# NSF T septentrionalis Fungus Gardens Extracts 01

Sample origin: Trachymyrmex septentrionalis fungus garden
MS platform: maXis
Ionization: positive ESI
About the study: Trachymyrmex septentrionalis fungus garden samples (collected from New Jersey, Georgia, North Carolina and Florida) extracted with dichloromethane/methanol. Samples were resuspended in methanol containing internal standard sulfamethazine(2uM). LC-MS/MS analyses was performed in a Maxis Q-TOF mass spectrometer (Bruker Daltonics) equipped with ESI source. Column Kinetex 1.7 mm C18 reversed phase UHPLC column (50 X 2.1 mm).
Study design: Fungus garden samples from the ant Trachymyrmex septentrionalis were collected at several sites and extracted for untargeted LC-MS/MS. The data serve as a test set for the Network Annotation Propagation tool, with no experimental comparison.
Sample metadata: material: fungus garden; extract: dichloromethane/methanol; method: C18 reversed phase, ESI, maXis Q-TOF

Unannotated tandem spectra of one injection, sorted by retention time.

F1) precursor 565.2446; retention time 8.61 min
abundant, above 30% of base peak | 503.2377; 563.4254; 565.2406
less abundant, 10-30% | 181.1024; 186.1062; 274.2017; 276.9376; 332.1954; 370.1569; 378.2308; 420.2475; 492.1973; 493.2557; 503.4173; 504.2499; 521.2509; 522.4910; 538.2480; 546.3732; 547.2524
low abundance, below 10% | 185.1303; 278.1327

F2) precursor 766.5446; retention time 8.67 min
abundant, above 30% of base peak | 766.5422
low abundance, below 10% | 227.1885; 229.0484; 275.1638; 275.1938; 297.1684; 299.2514; 315.2668; 341.3102; 347.1791; 411.2901; 424.4701; 437.3559; 454.3399; 467.3714; 486.1590; 494.3837; 503.3594; 522.3671; 577.5292; 630.4207; 644.2316

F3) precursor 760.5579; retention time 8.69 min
abundant, above 30% of base peak | 184.0723; 272.2582; 290.2473; 308.2605; 575.5028
less abundant, 10-30% | 245.2280; 246.2345; 257.2238; 261.2191; 273.2222; 274.2568; 275.2414; 278.2445; 291.2522; 292.2617; 350.3055; 411.3449; 429.3742; 436.3401; 504.4781; 528.4756; 546.4818

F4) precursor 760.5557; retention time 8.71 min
abundant, above 30% of base peak | 184.0755; 272.2561; 273.2218; 274.2533; 275.2372; 290.2480; 291.2522; 292.2573; 308.2564
less abundant, 10-30% | 187.1451; 235.2044; 257.2304; 261.2324; 273.2613; 276.2418; 278.2490; 374.3089; 418.3313; 528.4705; 532.4868; 546.4935; 580.4866

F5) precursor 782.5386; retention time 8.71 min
abundant, above 30% of base peak | 184.0716; 201.0360; 320.2567; 404.3097; 554.3361; 582.3599; 612.3734; 764.5353; 782.5388
less abundant, 10-30% | 185.0722; 203.0529; 339.2211; 386.1460; 390.3017; 391.3067; 420.3094; 568.3470; 602.4772; 613.3663; 765.5215; 779.4552; 779.5507

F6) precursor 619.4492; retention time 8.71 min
abundant, above 30% of base peak | 191.1398; 251.1496; 285.0692; 305.2950; 327.7359; 339.1198; 375.2947; 376.3206; 400.1698; 433.3260; 459.2534; 465.3094; 488.2493; 503.3541; 512.3666; 561.2460; 588.3554; 591.2519; 600.3823; 605.2941; 617.4029; 617.4599

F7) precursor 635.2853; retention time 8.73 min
abundant, above 30% of base peak | 635.2881
less abundant, 10-30% | 353.1859; 552.2741; 575.2735; 632.4272; 633.4000; 633.4775
low abundance, below 10% | 319.1087; 360.7537; 390.1667; 442.2146; 451.3145; 461.3427; 465.2167; 535.2653; 535.3009; 550.2468; 579.2640; 581.2776; 605.3317; 607.3031; 621.2764

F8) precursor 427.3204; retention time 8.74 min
abundant, above 30% of base peak | 189.1627; 195.1228; 199.1465; 209.1331; 211.1475; 223.1467; 228.1451; 235.1485; 243.1694; 249.1642; 250.1717; 251.1792; 267.1721; 285.1799; 286.1855; 291.2166; 375.3065; 391.2948; 427.3175
less abundant, 10-30% | 191.1062; 199.1183; 410.3130

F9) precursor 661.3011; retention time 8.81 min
abundant, above 30% of base peak | 473.2322; 515.2416; 575.2635; 576.2673; 661.3007
less abundant, 10-30% | 459.2152; 460.2177; 474.2410; 487.2496; 516.2468; 547.2704; 601.2762
low abundance, below 10% | 461.2285; 488.2552; 503.2437; 517.2590; 519.2343; 531.2357; 543.2314; 548.2719; 577.2690; 602.2790

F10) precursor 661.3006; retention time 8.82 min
abundant, above 30% of base peak | 473.2327; 515.2421; 575.2648; 576.2693; 661.3010
less abundant, 10-30% | 459.2187; 460.2203; 474.2370; 487.2454; 516.2466; 547.2690; 601.2830
low abundance, below 10% | 461.2260; 475.2419; 488.2532; 489.2534; 503.2393; 519.2321; 543.2394; 548.2698; 577.2652; 602.2856

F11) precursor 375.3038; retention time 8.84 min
abundant, above 30% of base peak | 165.0675; 171.1161; 193.0990; 194.1542; 208.1384; 211.1433; 219.1160; 223.1485; 225.1652; 235.1158; 235.1514; 249.1689; 250.1729; 251.1782; 253.1968; 271.9908; 277.2018; 291.0406; 292.1552; 315.1034; 321.2090; 375.3071

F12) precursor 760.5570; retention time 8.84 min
abundant, above 30% of base peak | 184.0724; 275.2383; 546.4858; 575.5076
less abundant, 10-30% | 257.2262; 274.2581; 290.2492; 325.2805; 337.2905; 343.2325; 366.2917; 421.7539; 429.0844; 445.2417; 474.1197; 522.3253; 528.4678; 544.4803; 576.5137; 599.4968; 756.4671; 757.4827

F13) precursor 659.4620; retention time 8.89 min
abundant, above 30% of base peak | 273.1639; 389.2534; 447.2935; 505.3382; 515.2417; 563.3709; 575.2583; 576.2628; 601.2850; 657.4106; 659.4536
less abundant, 10-30% | 225.2664; 275.2277; 285.1057; 297.1393; 347.2509; 348.0619; 373.1351; 473.2348; 547.2856; 561.3618; 563.5167

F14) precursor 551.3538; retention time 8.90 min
abundant, above 30% of base peak | 185.0825; 439.2312; 551.3499
less abundant, 10-30% | 219.1728; 249.0244; 355.0709; 437.3369; 484.1067; 519.3925
low abundance, below 10% | 175.1115; 186.0842; 197.1237; 198.1203; 234.1508; 246.1649; 267.2199; 415.0450; 434.2438; 446.3282; 456.2941; 517.3318; 549.3400

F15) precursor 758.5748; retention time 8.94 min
abundant, above 30% of base peak | 184.0733; 257.2277; 274.2520; 275.2387; 286.2753; 292.2636; 293.2660; 310.2719; 542.4930; 560.5008
less abundant, 10-30% | 245.2258; 268.2665; 272.2532; 277.2359; 280.2622; 287.2779; 350.2984; 378.3346; 530.4922; 548.5031; 561.5090; 575.5024

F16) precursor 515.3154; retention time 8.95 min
abundant, above 30% of base peak | 233.0815; 311.1273
less abundant, 10-30% | 312.1286
low abundance, below 10% | 191.0679; 205.1568; 205.1960; 213.0760; 217.0892; 231.0676; 234.0810; 251.0923; 293.1171; 295.1144; 298.0282; 306.0621; 309.1058; 406.2944; 412.8111; 453.2946; 483.2999; 498.4673; 512.3450

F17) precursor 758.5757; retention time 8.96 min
abundant, above 30% of base peak | 184.0746; 275.2368; 286.2743; 292.2624
less abundant, 10-30% | 257.2242; 274.2536; 280.2605; 287.2747; 293.2690; 310.2742; 350.3009; 378.3335; 542.4932; 560.5007; 561.5044; 575.5023; 578.5129
low abundance, below 10% | 187.1471; 239.2308; 268.2595; 276.2411; 279.2271

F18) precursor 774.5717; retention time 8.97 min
abundant, above 30% of base peak | 184.0730; 257.2260; 273.2205; 274.2491; 286.2737; 290.2473; 291.2324; 292.2686; 308.2580; 309.2628; 546.4939; 771.6066; 772.6045
less abundant, 10-30% | 245.2200; 261.2242; 275.2359; 300.1378; 518.4944; 542.4928; 543.4919; 560.5018; 772.5031

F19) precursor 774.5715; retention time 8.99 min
abundant, above 30% of base peak | 257.2250; 273.2188; 275.2378; 286.2728; 290.2477; 308.2591; 542.4957; 771.6110; 772.6250
less abundant, 10-30% | 261.2204; 274.2540; 291.2518; 292.2444; 310.2671; 388.3268; 406.3311; 437.3459; 464.3722; 543.5040; 576.4910; 594.5148; 599.5011

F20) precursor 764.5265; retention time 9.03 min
abundant, above 30% of base peak | 184.0733; 764.5271
less abundant, 10-30% | 576.5062; 578.5355; 761.4421
low abundance, below 10% | 199.0802; 211.1482; 251.0439; 253.0737; 313.0781; 337.1700; 388.2444; 434.1189; 442.3707; 485.1049; 493.3687; 575.5033; 577.5084; 652.3455; 662.4054; 703.4244; 707.1614

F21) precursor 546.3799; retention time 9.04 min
abundant, above 30% of base peak | 546.3751
less abundant, 10-30% | 377.1939; 434.2472; 435.2524; 437.2277; 544.3648
low abundance, below 10% | 183.0702; 185.0775; 193.0876; 203.1777; 243.0869; 255.0855; 265.1489; 268.1382; 288.1228; 295.1638; 432.2360; 488.2969; 489.3265; 490.3293; 507.3358; 543.4208

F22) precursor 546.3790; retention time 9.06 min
abundant, above 30% of base peak | 546.3769
less abundant, 10-30% | 209.0811; 434.2497; 544.3534
low abundance, below 10% | 184.0640; 203.0546; 235.1352; 237.1339; 255.0870; 259.1171; 273.0923; 275.1976; 280.1580; 319.2203; 322.1450; 377.1979; 435.2507; 437.2103; 445.3217; 489.3246; 490.3141; 543.4204

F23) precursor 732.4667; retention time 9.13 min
abundant, above 30% of base peak | 732.4649
less abundant, 10-30% | 288.1647; 672.4337
low abundance, below 10% | 184.0743; 205.1641; 215.1769; 224.0456; 260.1649; 261.1657; 286.1417; 306.1687; 324.1782; 326.2078; 348.1746; 368.1869; 425.4009; 560.3159; 588.5274; 620.3453; 673.4451; 729.5391; 730.4017

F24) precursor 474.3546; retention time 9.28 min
abundant, above 30% of base peak | 362.2280; 474.3530
low abundance, below 10% | 229.1535; 233.2169; 248.0944; 250.1067; 259.2422; 265.1786; 266.1799; 285.2165; 332.2219; 363.2334; 364.2353; 365.2007; 389.1978; 395.3341; 413.3349; 436.0541; 439.3440; 442.3310; 454.3697; 458.3643

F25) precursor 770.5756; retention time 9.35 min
abundant, above 30% of base peak | 184.0728; 255.2105; 290.2477; 300.2875; 420.3442; 572.5123
less abundant, 10-30% | 207.1422; 217.1117; 261.2180; 277.2530; 282.2764; 285.1877; 291.2393; 308.2579; 339.1120; 403.3405; 422.3476; 438.3486; 493.3821; 574.5193; 577.5264; 713.4165

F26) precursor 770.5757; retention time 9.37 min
abundant, above 30% of base peak | 184.0723; 273.2230; 275.2372; 300.2905; 301.2931; 420.3532; 421.3525; 467.3680; 572.4972; 577.5272
less abundant, 10-30% | 227.1823; 253.1930; 265.2512; 290.2427; 387.1830; 396.3484; 399.1814; 402.3400; 489.3440; 494.3983; 548.2102; 768.5447

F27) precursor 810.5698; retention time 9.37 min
abundant, above 30% of base peak | 666.4172
less abundant, 10-30% | 667.4195; 810.5687
low abundance, below 10% | 184.0753; 225.1270; 227.1302; 231.0305; 360.2809; 393.2914; 409.7228; 413.2625; 414.2638; 520.3726; 533.3900; 551.5031; 640.4156; 668.4143; 750.5099; 778.5308; 790.4486; 792.5587; 808.5936

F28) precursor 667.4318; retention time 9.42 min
abundant, above 30% of base peak | 329.1113; 357.1098
less abundant, 10-30% | 255.1106; 311.1036; 313.1158; 330.1118; 358.1089; 389.1378
low abundance, below 10% | 202.0497; 283.1034; 295.1063; 297.0866; 301.0848; 308.1451; 316.1473; 331.1151; 340.1035; 371.1255; 423.3618; 483.3567; 629.3922; 665.5009

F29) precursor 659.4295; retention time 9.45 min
abundant, above 30% of base peak | 292.1522; 313.0829; 331.0973; 657.4361
less abundant, 10-30% | 182.1304; 185.1359; 211.0929; 215.1482; 267.0811; 268.0889; 274.1402; 281.1252; 289.0811; 321.1103; 337.2144; 339.1145; 347.1263; 361.2759; 381.1245; 381.1899; 457.3528
low abundance, below 10% | 423.3247

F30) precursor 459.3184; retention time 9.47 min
abundant, above 30% of base peak | 459.3239
less abundant, 10-30% | 235.0539; 291.1161; 347.1773; 457.3699
low abundance, below 10% | 199.1436; 207.1730; 214.1695; 240.2905; 243.2134; 255.2092; 273.0620; 276.1900; 284.1972; 284.2470; 292.1276; 348.1741; 349.1779; 411.2626; 430.0004; 443.3268; 443.3542
